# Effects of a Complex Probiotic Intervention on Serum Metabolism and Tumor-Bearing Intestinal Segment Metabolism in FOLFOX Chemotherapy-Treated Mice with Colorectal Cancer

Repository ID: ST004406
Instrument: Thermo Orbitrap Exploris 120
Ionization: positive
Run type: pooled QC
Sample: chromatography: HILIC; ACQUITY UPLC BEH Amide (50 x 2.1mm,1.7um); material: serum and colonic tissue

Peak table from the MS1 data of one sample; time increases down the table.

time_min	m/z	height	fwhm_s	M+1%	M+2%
2.79	301.061	2.0e5	3	-	-
2.79	192.055	2.0e5	3	-	-
2.79	307.026	2.0e5	7	-	-
2.79	300.024	2.0e5	3	-	-
2.79	348.078	2.0e5	4	-	-
2.79	159.065	1.8e5	3	-	-
2.79	98.035	1.7e5	3	-	-
2.79	110.071	1.7e5	16	-	-
2.79	386.146	1.6e5	5	-	-
2.79	307.062	1.5e5	3	-	-
2.79	282.584	1.5e5	3	-	-
2.79	129.102	1.5e5	19	-	-
2.79	296.021	1.4e5	3	-	-
2.79	188.082	1.3e5	16	-	-
2.79	280.069	1.2e5	9	-	-
2.79	339.060	1.2e5	3	-	-
2.79	264.145	1.2e5	3	-	-
2.79	184.046	1.2e5	10	-	-
2.79	342.035	1.1e5	3	-	-
2.79	175.560	9.6e4	4	-	-
2.79	254.994	9.3e4	3	-	-
2.79	487.034	8.8e4	5	-	-
2.79	265.077	8.6e4	4	-	-
2.79	216.134	8.5e4	7	-	-
2.79	245.112	8.4e4	4	-	-
2.79	457.162	8.4e4	6	-	-
2.79	113.046	7.6e4	4	-	-
2.79	145.050	7.3e4	3	-	-
2.79	177.007	5.8e4	10	-	-
2.80	200.044	1.8e6	4	16	-
2.80	462.077	1.6e6	3	14	-
2.80	383.116	1.5e6	5	14	-
2.80	282.013	1.3e6	4	-	-
2.80	435.058	1.0e6	3	16	35
2.80	245.149	4.6e5	9	-	-
2.80	156.042	3.5e5	5	-	-
2.80	286.090	3.4e5	6	-	-
2.80	244.057	2.7e5	3	-	-
2.80	399.080	2.6e5	4	-	-
2.80	184.003	2.2e5	5	-	-
2.80	364.055	2.1e5	4	-	-
2.80	294.068	2.0e5	3	-	-
2.80	158.996	1.9e5	5	-	-
2.80	587.131	1.6e5	3	-	-
2.80	330.098	1.3e5	5	-	-
2.80	266.172	1.2e5	7	-	-
2.80	142.976	1.1e5	4	-	-
2.80	265.116	8.8e4	6	-	-
2.80	143.019	8.3e4	3	-	-
2.80	230.063	7.5e4	5	-	-
2.80	431.165	6.8e4	5	-	-
2.80	302.102	6.7e4	4	-	-
2.80	134.033	6.4e4	4	-	-
2.80	429.210	5.8e4	5	-	-
2.81	212.114	3.2e5	3	-	-
2.81	363.090	3.0e5	6	-	-
2.81	286.107	1.7e5	3	-	-
2.81	171.113	1.1e5	10	-	-
2.81	187.079	8.7e4	3	-	-
2.81	291.033	8.6e4	4	-	-
2.81	257.099	7.5e4	5	-	-
2.81	346.072	7.1e4	7	-	-
2.83	277.089	1.9e6	3	-	-
2.83	259.115	1.5e6	3	-	-
2.83	278.076	9.6e5	4	-	-
2.83	552.330	7.3e5	3	-	-
2.83	263.074	6.6e5	6	-	-
2.83	359.124	6.0e5	7	14	-
2.83	111.017	5.0e5	7	-	-
2.83	275.089	4.3e5	3	-	-
2.83	117.102	2.6e5	9	-	-
2.83	288.087	2.0e5	7	-	-
2.83	218.064	1.5e5	5	-	-
2.83	241.104	1.4e5	3	-	-
2.83	221.064	1.2e5	4	-	-
2.83	309.042	9.0e4	6	-	-
2.83	386.288	8.7e4	5	-	-
2.83	429.058	8.6e4	5	-	-
2.83	292.127	8.4e4	5	-	-
2.83	307.044	7.3e4	8	-	-
2.84	104.053	2.4e6	5	-	-
2.84	344.032	1.4e6	3	-	-
2.84	390.106	1.2e6	6	-	-
2.84	293.063	5.9e5	3	-	-
2.84	530.830	5.2e5	3	-	-
2.84	346.222	4.5e5	3	-	-
2.84	102.055	3.6e5	7	-	-
2.84	294.050	3.2e5	4	-	-
2.84	430.162	2.9e5	7	-	-
2.84	103.087	2.8e5	3	-	-
2.84	319.103	2.6e5	3	-	-
2.84	348.134	2.3e5	4	-	-
2.84	318.059	2.2e5	6	-	-
2.84	148.043	2.1e5	5	-	-
2.84	151.058	2.0e5	6	-	-
2.84	264.062	1.6e5	10	-	-
2.84	161.128	1.6e5	14	-	-
2.84	116.082	1.5e5	11	-	-
2.84	279.048	1.4e5	6	-	-
2.84	126.990	1.3e5	10	-	-
2.84	87.026	1.0e5	3	-	-
2.84	106.049	9.6e4	3	-	-
2.84	289.072	8.8e4	7	-	-
2.84	189.160	7.9e4	9	-	-
2.85	148.097	1.5e6	3	-	-
2.85	239.100	1.1e6	3	-	-
2.85	102.037	3.8e5	12	-	-
2.85	249.085	2.6e5	6	-	-
2.86	221.092	1.3e6	5	11	-
2.86	120.048	9.6e5	12	-	-
2.86	246.133	8.9e5	3	-	-
2.86	116.071	6.0e5	13	-	-
2.86	256.094	5.9e5	5	-	-
2.86	114.066	5.0e5	20	-	-
2.86	255.074	4.6e5	2	-	-
2.86	184.073	3.4e5	5	-	-
2.86	144.982	3.2e5	12	-	-
2.86	217.118	3.0e5	2	-	-
2.86	274.274	2.9e5	19	-	-
2.86	236.103	2.8e5	7	-	-
2.86	297.121	2.6e5	4	-	-
2.86	525.102	2.2e5	4	-	-
2.86	234.087	1.8e5	6	-	-
2.86	309.166	1.4e5	8	-	-
2.86	265.058	1.3e5	11	-	-
2.86	138.041	1.3e5	11	-	-
2.86	189.018	1.3e5	6	-	-
2.86	183.113	1.1e5	17	-	-
2.86	179.118	7.6e4	18	-	-
2.87	876.109	2.9e6	3	29	34
2.87	523.048	2.6e6	4	17	18
2.87	398.033	2.3e6	3	-	-
2.87	108.011	2.1e6	3	-	-
2.87	163.978	1.8e6	3	-	-
2.87	1018.151	1.3e6	3	-	-
2.87	127.021	1.2e6	3	-	-
2.87	89.035	1.2e6	11	-	-
2.87	648.063	9.7e5	4	34	20
2.87	697.101	7.9e5	3	60	-
2.87	768.121	7.7e5	3	72	-
2.87	585.555	7.6e5	3	35	-
2.87	688.588	7.4e5	3	61	-
2.87	156.077	7.0e5	6	-	-
2.87	718.555	6.5e5	3	47	-
2.87	593.540	6.1e5	5	53	-
2.87	204.995	5.9e5	4	-	-
2.87	656.047	5.6e5	4	55	-
2.87	1023.105	5.6e5	3	44	33
2.87	127.019	4.8e5	3	-	-
2.87	710.569	4.7e5	3	45	-
2.87	770.069	4.4e5	5	72	37
2.87	781.061	3.8e5	4	52	-
2.87	586.554	3.7e5	3	-	-
2.87	898.088	3.7e5	4	59	-
2.87	782.061	3.2e5	3	47	-
2.87	711.567	3.2e5	3	-	-
2.87	832.577	3.0e5	4	51	-
2.87	209.092	2.8e5	5	-	-
2.87	895.083	2.7e5	4	59	-
2.87	273.018	2.7e5	3	-	-
2.87	700.576	2.7e5	4	-	-
2.87	824.591	2.6e5	3	55	-
2.87	843.569	2.6e5	4	51	-
2.87	769.621	2.6e5	3	-	-
2.87	825.590	2.5e5	3	-	-
2.87	1021.092	2.4e5	3	78	-
2.87	958.587	2.3e5	3	-	-
2.87	763.081	2.3e5	4	-	-
2.87	150.000	2.2e5	4	-	-
2.87	835.582	2.1e5	3	-	-
2.87	541.017	2.1e5	5	-	-
2.87	836.581	2.1e5	3	-	-
2.87	719.054	2.0e5	3	-	-
2.87	634.594	2.0e5	3	-	-
2.87	237.087	2.0e5	5	-	-
2.87	656.548	2.0e5	4	-	-
2.87	223.006	1.9e5	5	-	-
2.87	219.076	1.9e5	5	-	-
2.87	957.591	1.9e5	4	-	-
2.87	887.097	1.8e5	3	68	-
2.87	648.563	1.8e5	3	-	-
2.87	969.582	1.8e5	3	-	-
2.87	968.583	1.7e5	3	-	-
2.87	242.079	1.6e5	3	-	-
2.87	777.067	1.6e5	4	-	-
2.87	447.221	1.6e5	3	-	-
2.87	907.074	1.5e5	3	-	-
2.87	163.050	1.5e5	17	-	-
2.87	246.022	1.4e5	6	-	-
2.87	594.041	1.4e5	4	-	-
2.87	949.606	1.4e5	3	85	-
2.87	235.071	1.3e5	3	-	-
2.87	136.062	1.3e5	17	-	-
2.87	791.044	1.2e5	5	-	-
2.87	279.134	1.2e5	9	-	-
2.87	306.994	1.2e5	6	-	-
2.87	703.574	1.2e5	4	-	-
2.87	170.092	9.6e4	15	-	-
2.87	265.093	9.1e4	3	-	-
2.88	539.019	9.6e5	5	-	-
2.88	218.092	3.8e5	11	-	-
2.88	101.071	3.6e5	10	-	-
2.88	699.576	3.2e5	4	-	-
2.88	168.077	2.9e5	10	-	-
2.88	762.082	2.5e5	4	-	-
2.88	1148.115	2.0e5	3	-	-
2.88	960.596	1.8e5	3	68	-
2.88	237.123	1.7e5	3	-	-
2.88	255.134	1.7e5	3	-	-
2.88	770.567	1.6e5	3	-	-
2.88	906.076	1.3e5	4	-	-
2.88	1039.080	1.3e5	3	-	-
2.88	938.423	1.3e5	3	-	-
2.88	112.050	1.1e5	14	-	-
2.88	260.160	1.1e5	3	-	-
2.88	1031.093	9.8e4	3	97	-
2.89	157.097	3.0e6	3	-	-
2.89	171.076	2.0e6	4	7	-
2.89	143.118	9.2e5	3	-	-
2.89	168.044	8.5e5	3	-	-
2.89	707.562	4.4e5	5	43	-
2.89	153.088	4.2e5	9	-	-
2.89	162.076	3.9e5	7	-	-
2.89	708.561	3.2e5	4	57	-
2.89	896.082	3.1e5	4	41	-
2.89	227.103	3.1e5	6	-	-
2.89	274.165	3.1e5	3	-	-
2.89	249.098	2.9e5	6	-	-
2.89	190.082	2.6e5	4	-	-
2.89	145.097	1.9e5	6	-	-
2.89	88.039	1.7e5	3	-	-
2.89	168.066	1.6e5	3	-	-
2.89	1020.094	1.3e5	4	-	-
2.89	161.092	1.3e5	10	-	-
2.90	147.113	2.9e6	9	-	-
2.90	582.547	1.1e6	5	49	10
2.90	457.532	7.9e5	3	37	-
2.90	180.087	7.6e5	5	-	-
2.90	645.054	6.1e5	5	62	-
2.90	520.039	5.8e5	4	47	-
2.90	198.097	5.5e5	4	-	-
2.90	139.058	4.8e5	4	-	-
2.90	250.080	4.7e5	5	-	-
2.90	160.097	4.7e5	5	-	-
2.90	244.108	4.6e5	7	-	-
2.90	133.097	4.5e5	11	-	-
2.90	84.081	4.4e5	17	-	-
2.90	574.559	4.1e5	5	-	-
2.90	637.070	3.7e5	4	55	-
2.90	583.048	3.5e5	5	46	-
2.90	266.054	3.2e5	6	-	-
2.90	575.557	3.0e5	5	-	-
2.90	914.060	2.9e5	5	37	-
2.90	99.092	2.4e5	18	-	-
2.90	352.129	2.3e5	4	-	-
2.90	645.555	2.0e5	4	-	-
2.90	458.033	1.9e5	5	-	-
2.90	183.076	1.6e5	6	-	-
2.90	286.108	1.5e5	3	-	-
2.90	130.050	1.5e5	9	-	-
2.90	84.044	1.3e5	20	-	-
2.90	637.571	1.2e5	4	-	-
2.90	145.050	9.7e4	3	-	-
2.90	178.071	9.5e4	5	-	-
2.91	395.526	2.5e6	3	-	-
2.91	344.032	1.8e6	3	8	-
2.91	469.047	1.6e6	3	13	-
2.91	270.010	1.6e6	3	-	-
2.91	398.020	1.3e6	3	25	-
2.91	383.116	9.9e5	4	-	-
2.91	524.096	8.5e5	3	-	-
2.91	328.055	8.0e5	3	-	-
2.91	397.021	7.9e5	3	-	-
2.91	332.517	7.6e5	3	-	-
2.91	396.524	6.8e5	2	-	-
2.91	453.069	5.6e5	3	-	-
2.91	276.101	5.2e5	3	-	-
2.91	160.037	4.8e5	3	-	-
2.91	664.030	4.7e5	6	33	-
2.91	789.047	4.7e5	6	32	-
2.91	288.983	3.9e5	4	-	-
2.91	88.076	3.5e5	8	-	-
2.91	271.007	2.4e5	3	-	-
2.91	601.523	2.1e5	5	-	-
2.91	330.010	2.1e5	7	-	-
2.91	115.087	1.7e5	16	-	-
2.91	158.996	1.3e5	5	-	-
2.91	140.068	1.3e5	4	-	-
2.91	202.069	9.2e4	5	-	-
2.91	198.124	8.6e4	17	-	-
2.91	280.103	8.0e4	5	-	-
2.91	191.139	7.8e4	5	-	-
2.91	88.022	7.5e4	6	-	-
2.93	390.106	1.2e6	4	-	-
2.93	279.039	9.7e5	5	-	-
2.93	263.074	7.0e5	5	-	-
2.93	282.013	5.2e5	3	-	-
2.93	307.026	2.3e5	3	-	-
2.93	459.102	1.8e5	3	-	-
2.93	202.108	1.4e5	3	-	-
2.93	126.055	1.3e5	6	-	-
2.93	289.072	9.5e4	3	-	-
2.93	309.043	8.8e4	3	-	-
2.93	323.000	8.6e4	3	-	-
2.93	87.055	7.8e4	6	-	-
2.93	291.033	7.0e4	3	-	-
2.93	199.180	6.7e4	6	-	-
2.94	148.097	2.5e6	3	-	-
2.94	243.095	1.2e6	3	-	-
2.94	406.079	1.1e6	5	-	-
2.94	74.024	3.8e5	3	-	-
2.94	302.085	3.3e5	5	28	-
2.94	286.090	2.0e5	5	-	-
2.94	363.090	1.9e5	5	-	-
2.94	259.069	1.8e5	2	-	-
2.94	595.126	1.5e5	3	-	-
2.94	420.016	1.1e5	3	-	-
2.94	330.098	1.1e5	5	-	-
2.94	266.173	9.1e4	4	-	-
2.94	457.162	8.5e4	3	-	-
2.94	360.127	7.9e4	3	-	-
2.94	260.149	7.4e4	4	-	-
2.94	265.116	7.2e4	3	-	-
2.95	127.098	1.1e6	17	4	-
2.95	269.111	2.2e5	2	-	-
2.95	169.986	1.8e5	3	-	-
2.95	349.073	1.5e5	3	-	-
2.95	241.093	1.4e5	4	-	-
2.95	379.064	1.4e5	4	-	-
2.95	232.118	1.2e5	15	-	-
2.95	302.064	1.2e5	3	-	-
2.95	141.005	9.7e4	7	-	-
2.95	158.972	9.4e4	7	-	-
2.95	292.127	9.1e4	4	-	-
2.95	166.051	7.4e4	4	-	-
2.95	501.199	6.7e4	3	-	-
2.95	171.113	6.3e4	4	-	-
2.95	126.066	6.0e4	3	-	-
2.96	169.058	9.7e5	3	-	-
2.96	130.097	8.1e5	18	-	-
2.96	262.165	5.9e5	3	-	-
2.96	129.066	3.4e5	3	-	-
2.96	145.134	3.3e5	3	-	-
2.96	147.076	2.7e5	3	-	-
2.96	318.059	2.6e5	5	21	-
2.96	146.081	2.6e5	3	-	-
2.96	241.080	2.4e5	2	-	-
2.96	184.090	2.1e5	4	21	-
2.96	119.084	2.1e5	3	-	-
2.96	185.960	1.5e5	3	-	-
2.96	225.207	9.9e4	7	-	-
2.96	184.045	9.1e4	4	-	-
2.96	183.085	9.1e4	3	-	-
2.96	346.072	9.0e4	3	-	-
2.96	80.049	8.4e4	3	-	-
2.96	145.108	8.1e4	5	-	-
2.96	279.093	7.5e4	5	-	-
2.96	216.134	7.3e4	5	-	-
2.96	203.150	7.3e4	4	-	-
2.96	347.150	5.9e4	4	-	-
2.97	162.112	8.5e5	3	-	-
2.97	375.098	6.9e5	3	-	-
2.97	402.285	3.8e5	3	-	-
2.97	446.136	3.4e5	3	-	-
2.97	216.054	3.2e5	3	-	-
2.97	200.023	2.9e5	6	-	-
2.97	196.023	2.7e5	4	-	-
2.97	402.098	2.6e5	3	-	-
2.97	356.147	2.1e5	4	-	-
2.97	497.320	1.7e5	3	-	-
2.97	234.027	1.6e5	3	-	-
2.97	304.061	1.6e5	4	-	-
2.97	279.048	1.5e5	5	-	-
2.97	232.154	1.5e5	3	-	-
2.97	142.086	1.3e5	17	-	-
2.97	144.138	1.2e5	27	-	-
2.97	172.097	1.1e5	3	-	-
2.97	116.986	1.0e5	5	-	-
2.97	180.978	1.0e5	3	-	-
2.97	119.016	9.5e4	3	-	-
2.97	228.098	9.3e4	5	-	-
2.97	309.138	9.1e4	3	-	-
2.97	189.160	8.1e4	6	-	-
2.97	228.196	7.7e4	4	-	-
2.97	337.142	6.9e4	3	-	-
2.97	182.032	6.8e4	4	-	-
2.98	293.063	9.7e5	3	-	-
2.98	318.191	8.3e5	3	-	-
2.98	144.102	8.3e5	2	-	-
2.98	199.059	1.8e5	3	-	-
2.98	200.068	1.5e5	3	-	-
2.98	197.140	1.4e5	5	-	-
2.98	121.105	1.2e5	3	-	-
2.98	380.256	9.4e4	18	-	-
2.98	205.086	7.7e4	4	-	-
3.00	241.155	1.7e6	3	-	-
3.01	267.110	1.8e6	3	-	-
3.01	530.293	1.1e6	3	-	-
3.01	182.081	7.4e5	3	-	-
3.01	156.042	6.0e5	7	-	-
